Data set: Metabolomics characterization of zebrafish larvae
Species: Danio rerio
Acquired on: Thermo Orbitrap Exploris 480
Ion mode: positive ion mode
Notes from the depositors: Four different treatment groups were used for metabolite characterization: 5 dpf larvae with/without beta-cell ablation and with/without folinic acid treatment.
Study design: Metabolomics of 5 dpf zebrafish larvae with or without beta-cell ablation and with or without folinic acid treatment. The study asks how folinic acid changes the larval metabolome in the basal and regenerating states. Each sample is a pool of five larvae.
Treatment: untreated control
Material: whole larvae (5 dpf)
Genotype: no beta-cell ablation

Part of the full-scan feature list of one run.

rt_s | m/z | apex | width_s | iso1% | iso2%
475 | 266.123 | 2.6e5 | 7 | 11 | -
475 | 303.031 | 1.4e5 | 6 | - | -
475 | 244.140 | 1.4e5 | 5 | - | -
475 | 460.240 | 1.0e5 | 6 | 23 | -
475 | 325.114 | 9.5e4 | 5 | - | -
475 | 305.027 | 6.5e4 | 6 | - | -
476 | 216.134 | 1.3e5 | 5 | - | -
476 | 286.140 | 1.1e5 | 6 | 16 | -
476 | 393.250 | 9.0e4 | 6 | - | -
476 | 446.187 | 6.5e4 | 6 | - | -
477 | 359.193 | 3.2e5 | 6 | 17 | -
478 | 304.162 | 3.6e5 | 5 | 14 | -
478 | 320.184 | 2.9e5 | 4 | - | -
478 | 179.093 | 2.6e5 | 14 | - | -
478 | 108.056 | 2.2e5 | 6 | - | -
478 | 364.703 | 2.1e5 | 6 | 52 | -
478 | 351.176 | 1.2e5 | 5 | - | -
478 | 280.128 | 1.1e5 | 5 | - | -
478 | 339.176 | 1.1e5 | 5 | - | -
478 | 294.181 | 8.4e4 | 6 | - | -
478 | 387.199 | 6.4e4 | 6 | - | -
479 | 157.074 | 1.5e5 | 26 | - | -
479 | 377.146 | 1.1e5 | 4 | - | -
479 | 371.187 | 1.1e5 | 4 | - | -
479 | 408.232 | 9.4e4 | 6 | - | -
479 | 81.045 | 6.8e5 | 6 | - | -
479 | 111.055 | 5.1e5 | 9 | 5 | -
479 | 110.071 | 4.8e5 | 26 | - | -
479 | 170.092 | 2.3e5 | 9 | 8 | -
479 | 280.139 | 1.4e5 | 5 | 14 | -
479 | 165.088 | 7.8e4 | 12 | - | -
479 | 130.097 | 7.3e4 | 17 | - | -
480 | 290.184 | 3.3e5 | 5 | - | -
480 | 87.092 | 2.4e5 | 12 | - | -
480 | 105.110 | 1.8e5 | 3 | - | -
480 | 340.198 | 1.3e5 | 5 | - | -
480 | 128.118 | 8.9e4 | 11 | - | -
481 | 163.098 | 9.3e4 | 13 | - | -
481 | 290.146 | 6.3e5 | 6 | 11 | -
482 | 81.045 | 6.4e5 | 4 | - | -
484 | 100.063 | 2.1e5 | 3 | - | -
485 | 156.070 | 1.1e5 | 4 | - | -
486 | 230.158 | 1.2e5 | 6 | - | -
486 | 385.726 | 1.1e5 | 6 | 45 | -
486 | 241.130 | 1.6e5 | 6 | 15 | -
487 | 104.110 | 3.2e5 | 6 | - | -
488 | 81.045 | 6.5e5 | 5 | - | -
488 | 196.119 | 2.3e5 | 4 | - | -
488 | 163.098 | 1.3e5 | 4 | - | -
488 | 178.109 | 8.3e4 | 4 | - | -
488 | 176.106 | 6.9e4 | 14 | - | -
489 | 540.263 | 9.5e4 | 6 | - | -
489 | 276.192 | 8.6e4 | 6 | - | -
489 | 289.162 | 6.7e4 | 7 | - | -
490 | 74.096 | 1.4e5 | 5 | - | -
490 | 82.052 | 9.3e4 | 9 | - | -
491 | 81.045 | 6.2e5 | 8 | - | -
491 | 261.156 | 7.1e4 | 6 | - | -
492 | 100.063 | 1.8e5 | 5 | - | -
492 | 249.107 | 1.6e5 | 7 | - | -
492 | 446.187 | 8.2e4 | 6 | - | -
492 | 205.118 | 6.8e4 | 7 | - | -
493 | 246.108 | 6.8e5 | 8 | - | -
493 | 116.107 | 5.4e5 | 6 | 7 | -
493 | 269.093 | 3.7e5 | 8 | - | -
493 | 245.105 | 1.3e5 | 6 | - | -
493 | 237.090 | 1.2e5 | 7 | 13 | -
493 | 268.090 | 6.5e4 | 8 | - | -
493 | 148.133 | 8.0e4 | 12 | - | -
494 | 199.123 | 1.2e5 | 7 | - | -
494 | 278.994 | 8.7e4 | 7 | - | -
494 | 182.097 | 6.5e4 | 7 | - | -
495 | 222.102 | 4.8e5 | 7 | - | -
495 | 245.057 | 3.3e5 | 10 | 5 | -
495 | 239.150 | 3.1e5 | 9 | - | -
495 | 198.113 | 1.3e5 | 7 | - | -
495 | 182.110 | 1.0e5 | 6 | - | -
495 | 135.088 | 8.1e4 | 6 | - | -
495 | 263.106 | 6.6e4 | 11 | - | -
496 | 242.642 | 1.6e5 | 6 | 31 | -
496 | 248.160 | 9.5e4 | 5 | - | -
496 | 156.083 | 8.5e4 | 11 | - | -
497 | 274.188 | 6.0e5 | 6 | 11 | -
497 | 260.197 | 4.8e5 | 9 | 14 | -
497 | 368.064 | 2.7e5 | 9 | - | -
497 | 100.063 | 2.5e5 | 5 | - | -
497 | 74.060 | 1.8e5 | 4 | - | -
497 | 290.209 | 7.6e4 | 6 | - | -
498 | 156.070 | 9.4e4 | 11 | - | -
498 | 290.146 | 8.2e4 | 7 | - | -
499 | 90.091 | 1.7e5 | 19 | - | -
499 | 82.053 | 9.0e4 | 47 | - | -
499 | 166.107 | 7.8e4 | 5 | - | -
500 | 204.134 | 3.8e5 | 9 | 9 | -
500 | 262.151 | 3.5e5 | 5 | 9 | -
500 | 190.144 | 2.0e5 | 8 | 8 | -
500 | 279.157 | 9.0e4 | 12 | 15 | -
501 | 428.262 | 2.0e5 | 6 | 21 | -
501 | 74.096 | 1.6e5 | 12 | - | -
501 | 708.337 | 1.2e5 | 6 | - | -
501 | 529.986 | 7.9e4 | 45 | - | -
501 | 214.634 | 7.8e4 | 6 | - | -
501 | 401.106 | 6.6e4 | 7 | 23 | -
502 | 272.018 | 3.3e5 | 76 | - | -
502 | 234.145 | 1.4e5 | 7 | 9 | -
503 | 114.066 | 6.1e5 | 21 | - | -
504 | 129.102 | 9.7e4 | 7 | - | -
504 | 275.172 | 9.1e4 | 7 | - | -
505 | 215.125 | 1.1e5 | 20 | - | -
506 | 85.076 | 6.6e5 | 3 | - | -
506 | 246.181 | 1.5e5 | 7 | 12 | -
508 | 200.041 | 6.8e4 | 25 | - | -
509 | 176.164 | 8.2e4 | 11 | - | -
509 | 134.117 | 6.9e4 | 13 | - | -
509 | 276.167 | 2.6e5 | 6 | 13 | -
510 | 85.076 | 6.5e5 | 4 | - | -
511 | 181.028 | 1.9e5 | 4 | - | -
511 | 103.095 | 6.7e4 | 10 | - | -
513 | 122.081 | 1.6e5 | 2 | - | -
513 | 269.959 | 1.1e5 | 18 | - | -
513 | 271.957 | 9.7e4 | 18 | - | -
513 | 183.024 | 8.9e4 | 16 | - | -
514 | 246.156 | 1.5e5 | 6 | 12 | -
515 | 242.208 | 2.8e5 | 10 | - | -
516 | 177.135 | 2.4e5 | 21 | 8 | -
517 | 164.128 | 3.0e5 | 9 | 9 | -
517 | 74.060 | 2.4e5 | 8 | - | -
518 | 81.045 | 4.2e5 | 4 | - | -
518 | 248.161 | 1.8e5 | 7 | 11 | -
519 | 262.151 | 1.2e5 | 7 | - | -
519 | 232.140 | 1.1e5 | 7 | 10 | -
519 | 158.012 | 9.2e4 | 48 | - | -
520 | 104.071 | 1.3e5 | 15 | - | -
520 | 87.092 | 2.3e5 | 30 | - | -
522 | 81.045 | 4.3e5 | 6 | - | -
522 | 289.162 | 1.0e5 | 6 | - | -
522 | 114.066 | 6.2e5 | 14 | - | -
522 | 161.114 | 2.1e5 | 8 | - | -
522 | 218.150 | 9.3e4 | 6 | - | -
522 | 275.172 | 8.4e4 | 7 | - | -
523 | 104.992 | 1.7e5 | 30 | - | -
524 | 137.125 | 2.3e5 | 9 | - | -
524 | 100.076 | 1.7e5 | 4 | - | -
524 | 77.091 | 8.5e4 | 10 | - | -
524 | 234.145 | 8.1e4 | 7 | - | -
525 | 121.109 | 6.3e5 | 9 | - | -
525 | 87.092 | 2.1e5 | 4 | 6 | -
525 | 138.135 | 2.0e5 | 9 | - | -
525 | 120.105 | 8.2e4 | 3 | - | -
525 | 204.134 | 2.7e5 | 27 | - | -
525 | 244.166 | 1.6e5 | 16 | - | -
525 | 128.118 | 9.7e4 | 28 | - | -
526 | 81.045 | 4.1e5 | 3 | - | -
526 | 74.096 | 1.5e5 | 46 | - | -
526 | 139.137 | 9.5e4 | 8 | - | -
526 | 119.081 | 9.0e4 | 18 | - | -
526 | 86.096 | 7.6e4 | 184 | - | -
527 | 114.066 | 6.1e5 | 4 | - | -
528 | 117.102 | 5.4e5 | 11 | - | -
528 | 100.076 | 2.4e5 | 8 | 6 | -
528 | 261.156 | 7.4e4 | 7 | - | -
529 | 81.045 | 4.0e5 | 4 | - | -
532 | 160.108 | 1.1e5 | 9 | - | -
532 | 145.097 | 6.8e4 | 32 | - | -
534 | 103.087 | 2.6e5 | 23 | 4 | -
534 | 101.071 | 2.4e5 | 38 | - | -
534 | 130.097 | 1.4e5 | 26 | - | -
534 | 75.055 | 7.5e4 | 38 | - | -
535 | 118.086 | 4.9e5 | 43 | - | -
535 | 181.029 | 2.4e5 | 29 | - | -
535 | 178.059 | 2.3e5 | 56 | - | -
535 | 104.992 | 1.6e5 | 15 | - | -
535 | 274.013 | 1.3e5 | 69 | 9 | 17
535 | 106.086 | 1.2e5 | 9 | - | -
535 | 142.948 | 9.9e4 | 42 | - | -
535 | 194.118 | 9.9e4 | 27 | - | -
535 | 252.109 | 8.1e4 | 13 | - | -
535 | 186.995 | 7.5e4 | 42 | - | -
536 | 175.119 | 8.4e4 | 21 | - | -
536 | 262.907 | 8.0e4 | 40 | - | -
539 | 72.081 | 1.4e5 | 26 | - | -
539 | 89.107 | 1.0e5 | 15 | - | -
540 | 246.156 | 2.4e5 | 5 | 9 | -
540 | 218.150 | 1.4e5 | 6 | 9 | -
540 | 158.922 | 9.2e4 | 4 | - | -
540 | 144.927 | 6.5e4 | 4 | - | -
541 | 196.878 | 1.3e5 | 4 | - | -
541 | 192.123 | 1.3e5 | 9 | - | -
542 | 202.969 | 9.6e4 | 6 | - | -
542 | 162.900 | 7.5e4 | 5 | - | -
542 | 160.901 | 5.2e5 | 5 | - | -
542 | 156.042 | 4.6e5 | 4 | - | -
542 | 78.956 | 9.2e4 | 6 | - | -
543 | 120.966 | 3.0e5 | 6 | - | -
543 | 204.928 | 2.8e5 | 8 | - | -
543 | 274.910 | 1.9e5 | 7 | - | -
543 | 194.033 | 1.9e5 | 6 | - | -
543 | 300.946 | 1.4e5 | 7 | - | -
543 | 294.929 | 1.2e5 | 7 | - | -
543 | 176.894 | 1.2e5 | 4 | - | -
543 | 250.808 | 1.1e5 | 7 | - | -
543 | 309.974 | 9.0e4 | 7 | - | -
543 | 266.054 | 6.9e4 | 5 | - | -
544 | 356.855 | 1.3e5 | 6 | - | -
544 | 278.952 | 1.2e5 | 6 | - | -
544 | 330.819 | 1.1e5 | 5 | - | -
544 | 348.785 | 1.1e5 | 3 | - | -
544 | 530.828 | 1.1e5 | 3 | - | -
544 | 274.852 | 8.9e4 | 5 | - | -
544 | 329.966 | 7.4e4 | 5 | - | -
544 | 138.920 | 7.4e4 | 6 | - | -
544 | 446.762 | 8.8e4 | 5 | - | -
545 | 96.925 | 1.6e5 | 20 | - | -
545 | 136.931 | 1.5e5 | 3 | - | -
546 | 768.734 | 9.6e4 | 5 | - | -
546 | 214.850 | 2.5e5 | 9 | - | -
546 | 280.941 | 1.1e5 | 3 | - | -
546 | 317.877 | 1.1e5 | 9 | - | -
546 | 125.918 | 1.0e5 | 5 | - | -
546 | 785.764 | 9.8e4 | 3 | - | -
546 | 472.823 | 9.1e4 | 6 | - | -
546 | 700.768 | 6.9e4 | 3 | - | -
547 | 322.874 | 6.6e5 | 4 | - | -
547 | 696.773 | 6.6e5 | 3 | 35 | 42
547 | 206.886 | 5.8e5 | 4 | - | -
547 | 374.827 | 5.5e5 | 4 | - | -
547 | 276.868 | 5.4e5 | 3 | - | -
547 | 502.815 | 5.3e5 | 5 | - | -
547 | 518.830 | 4.9e5 | 3 | - | -
547 | 794.749 | 4.8e5 | 5 | 40 | 46
547 | 764.737 | 4.6e5 | 3 | 32 | -
547 | 334.873 | 4.5e5 | 6 | - | -
547 | 652.745 | 4.3e5 | 3 | - | -
547 | 278.943 | 4.2e5 | 6 | - | -
547 | 420.852 | 4.1e5 | 5 | - | -
547 | 315.879 | 3.9e5 | 5 | - | -
547 | 400.882 | 3.6e5 | 7 | - | -
547 | 486.838 | 3.2e5 | 4 | - | -
547 | 358.814 | 3.2e5 | 7 | - | -
547 | 472.804 | 3.2e5 | 4 | - | -
547 | 708.829 | 3.1e5 | 4 | - | -
547 | 892.724 | 3.0e5 | 4 | - | -
547 | 231.989 | 3.0e5 | 8 | - | -
547 | 862.716 | 2.9e5 | 4 | - | -
547 | 404.838 | 2.9e5 | 5 | - | -
547 | 498.859 | 2.6e5 | 4 | - | -
547 | 596.836 | 2.6e5 | 5 | - | -
547 | 376.919 | 2.6e5 | 5 | - | -
547 | 456.791 | 2.6e5 | 8 | - | -
547 | 310.829 | 2.5e5 | 8 | - | -
547 | 192.907 | 2.4e5 | 6 | - | -
547 | 278.866 | 2.3e5 | 3 | - | -
547 | 750.721 | 2.3e5 | 4 | - | -
547 | 182.964 | 2.2e5 | 4 | - | -
547 | 224.898 | 2.2e5 | 11 | - | -
547 | 752.721 | 2.2e5 | 10 | - | -
547 | 806.806 | 2.1e5 | 3 | - | -
547 | 474.898 | 2.1e5 | 2 | - | -
547 | 408.806 | 2.1e5 | 6 | - | -
547 | 83.224 | 2.0e5 | 5 | - | -
547 | 894.724 | 2.0e5 | 9 | - | -
547 | 850.697 | 1.6e5 | 3 | - | -
547 | 208.884 | 1.6e5 | 12 | - | -
547 | 488.836 | 1.5e5 | 2 | - | -
547 | 738.761 | 1.5e5 | 12 | - | -
547 | 180.872 | 1.5e5 | 20 | - | -
547 | 388.861 | 1.5e5 | 4 | - | -
547 | 392.906 | 1.4e5 | 5 | - | -
547 | 221.897 | 1.4e5 | 5 | - | -
547 | 516.809 | 1.3e5 | 9 | - | -
547 | 743.785 | 1.1e5 | 3 | - | -
547 | 410.804 | 1.1e5 | 3 | - | -
547 | 454.833 | 1.1e5 | 6 | - | -
547 | 506.783 | 1.1e5 | 5 | - | -
547 | 413.856 | 1.1e5 | 5 | - | -
547 | 690.272 | 1.1e5 | 3 | - | -
547 | 861.731 | 1.0e5 | 5 | - | -
547 | 288.889 | 9.9e4 | 6 | - | -
547 | 760.772 | 9.7e4 | 6 | - | -
547 | 584.780 | 9.6e4 | 13 | - | -
547 | 843.748 | 9.6e4 | 3 | - | -
547 | 670.852 | 8.5e4 | 6 | - | -
547 | 206.926 | 7.9e4 | 5 | - | -
547 | 458.789 | 7.6e4 | 5 | - | -
548 | 121.923 | 4.6e5 | 6 | - | -
548 | 140.936 | 4.1e5 | 5 | - | -
548 | 79.990 | 3.4e5 | 7 | - | -
548 | 714.784 | 3.3e5 | 9 | - | -
548 | 432.853 | 2.9e5 | 5 | - | -
548 | 745.769 | 2.8e5 | 5 | - | -
548 | 632.822 | 1.8e5 | 9 | - | -
548 | 319.873 | 1.8e5 | 6 | - | -
548 | 786.758 | 1.6e5 | 7 | - | -
548 | 360.812 | 1.2e5 | 7 | - | -
548 | 376.826 | 8.0e4 | 6 | - | -
548 | 173.057 | 7.6e4 | 4 | - | -
548 | 752.762 | 6.9e4 | 4 | - | -
548 | 77.927 | 1.2e5 | 7 | - | -
548 | 226.150 | 6.9e4 | 10 | - | -
549 | 197.103 | 3.9e5 | 3 | - | -
549 | 196.119 | 2.9e5 | 3 | - | -
549 | 99.055 | 2.8e5 | 5 | - | -
549 | 511.833 | 9.6e4 | 10 | - | -
549 | 83.223 | 8.5e4 | 7 | - | -
550 | 81.045 | 5.2e5 | 16 | - | -
550 | 787.751 | 1.2e5 | 9 | - | -
550 | 808.804 | 1.0e5 | 9 | - | -
550 | 179.064 | 1.0e5 | 10 | - | -
550 | 112.896 | 1.0e5 | 16 | - | -
550 | 202.108 | 9.9e4 | 5 | - | -
550 | 836.738 | 8.5e4 | 12 | - | -
550 | 842.749 | 7.2e4 | 5 | - | -
552 | 600.793 | 7.0e5 | 9 | - | -
552 | 826.778 | 6.8e5 | 3 | - | -
552 | 823.783 | 5.3e5 | 3 | - | -
552 | 766.738 | 4.9e5 | 6 | - | -
552 | 568.784 | 4.8e5 | 3 | - | -
552 | 136.934 | 4.4e5 | 2 | - | -
552 | 862.715 | 4.0e5 | 5 | 24 | 78
552 | 809.766 | 3.6e5 | 7 | - | -
552 | 631.827 | 3.6e5 | 3 | - | -
552 | 517.835 | 3.5e5 | 3 | - | -
552 | 609.810 | 3.1e5 | 3 | - | -
552 | 697.777 | 3.0e5 | 3 | - | -
552 | 234.897 | 2.9e5 | 7 | - | -
552 | 689.772 | 2.6e5 | 10 | 70 | -
552 | 713.787 | 2.5e5 | 7 | - | -
552 | 332.860 | 2.5e5 | 11 | - | -
552 | 584.815 | 2.2e5 | 13 | - | -
552 | 488.836 | 2.1e5 | 6 | - | -
552 | 654.743 | 2.1e5 | 12 | - | -
552 | 707.789 | 2.0e5 | 10 | - | -
552 | 415.901 | 1.9e5 | 11 | - | -
552 | 554.767 | 1.7e5 | 9 | - | -
552 | 667.763 | 1.7e5 | 6 | - | -
552 | 848.700 | 1.7e5 | 12 | - | -
552 | 694.812 | 1.6e5 | 4 | - | -
552 | 807.765 | 1.5e5 | 5 | - | -
552 | 234.942 | 1.5e5 | 6 | - | -
552 | 402.880 | 1.5e5 | 3 | - | -
552 | 611.809 | 1.4e5 | 7 | - | -
552 | 80.534 | 1.3e5 | 9 | - | -
552 | 586.813 | 1.3e5 | 13 | - | -
552 | 682.760 | 1.3e5 | 9 | - | -
552 | 506.783 | 1.3e5 | 8 | - | -
552 | 850.697 | 1.3e5 | 6 | - | -
552 | 598.835 | 1.3e5 | 6 | - | -
552 | 282.980 | 1.3e5 | 11 | - | -
552 | 602.790 | 1.3e5 | 10 | - | -
552 | 125.918 | 1.2e5 | 5 | - | -
552 | 664.790 | 1.2e5 | 8 | - | -
552 | 780.735 | 1.2e5 | 5 | - | -
552 | 837.738 | 1.2e5 | 4 | - | -
552 | 436.865 | 1.2e5 | 6 | - | -
552 | 611.855 | 1.1e5 | 14 | - | -
552 | 742.786 | 1.1e5 | 2 | - | -
552 | 513.877 | 1.1e5 | 5 | - | -
552 | 130.904 | 1.1e5 | 6 | - | -
552 | 446.762 | 1.0e5 | 10 | - | -
552 | 136.952 | 9.9e4 | 12 | - | -
552 | 362.905 | 9.8e4 | 7 | - | -
552 | 646.792 | 9.8e4 | 5 | - | -
552 | 809.263 | 9.2e4 | 9 | - | -
552 | 504.813 | 8.7e4 | 7 | - | -
552 | 866.714 | 8.6e4 | 6 | - | -
552 | 136.927 | 8.2e4 | 5 | - | -
552 | 308.859 | 8.1e4 | 7 | - | -
552 | 785.768 | 8.1e4 | 5 | - | -
552 | 122.081 | 7.2e4 | 74 | - | -
552 | 695.780 | 1.7e5 | 6 | - | -
552 | 290.848 | 1.4e5 | 12 | - | -
552 | 532.825 | 8.0e4 | 11 | - | -
554 | 85.076 | 4.3e5 | 3 | - | -
554 | 474.898 | 1.2e5 | 10 | - | -
554 | 72.068 | 1.0e5 | 5 | - | -
554 | 798.744 | 9.2e4 | 7 | - | -
554 | 686.788 | 7.3e4 | 5 | - | -
554 | 149.082 | 7.1e4 | 5 | - | -
554 | 586.778 | 6.5e4 | 5 | - | -
554 | 276.868 | 4.9e5 | 11 | - | -
554 | 570.781 | 1.7e5 | 7 | - | -
554 | 336.871 | 1.5e5 | 8 | - | -
554 | 177.879 | 1.3e5 | 12 | - | -
554 | 688.777 | 1.1e5 | 4 | - | -
554 | 604.759 | 1.1e5 | 12 | - | -
554 | 737.765 | 9.5e4 | 11 | - | -
554 | 378.919 | 7.8e4 | 9 | - | -
554 | 650.785 | 7.1e4 | 11 | - | -
554 | 178.879 | 6.6e4 | 5 | - | -
554 | 849.697 | 6.5e4 | 5 | - | -
555 | 170.096 | 1.8e5 | 79 | - | -
555 | 140.082 | 1.5e5 | 7 | - | -
555 | 392.907 | 1.3e5 | 4 | - | -
555 | 291.887 | 1.0e5 | 7 | - | -
555 | 125.090 | 1.0e5 | 4 | - | -
555 | 159.113 | 8.3e4 | 18 | - | -
555 | 187.126 | 7.7e4 | 227 | - | -
555 | 696.810 | 6.9e4 | 3 | - | -
556 | 751.723 | 6.7e4 | 5 | - | -
556 | 178.868 | 6.5e4 | 5 | - | -
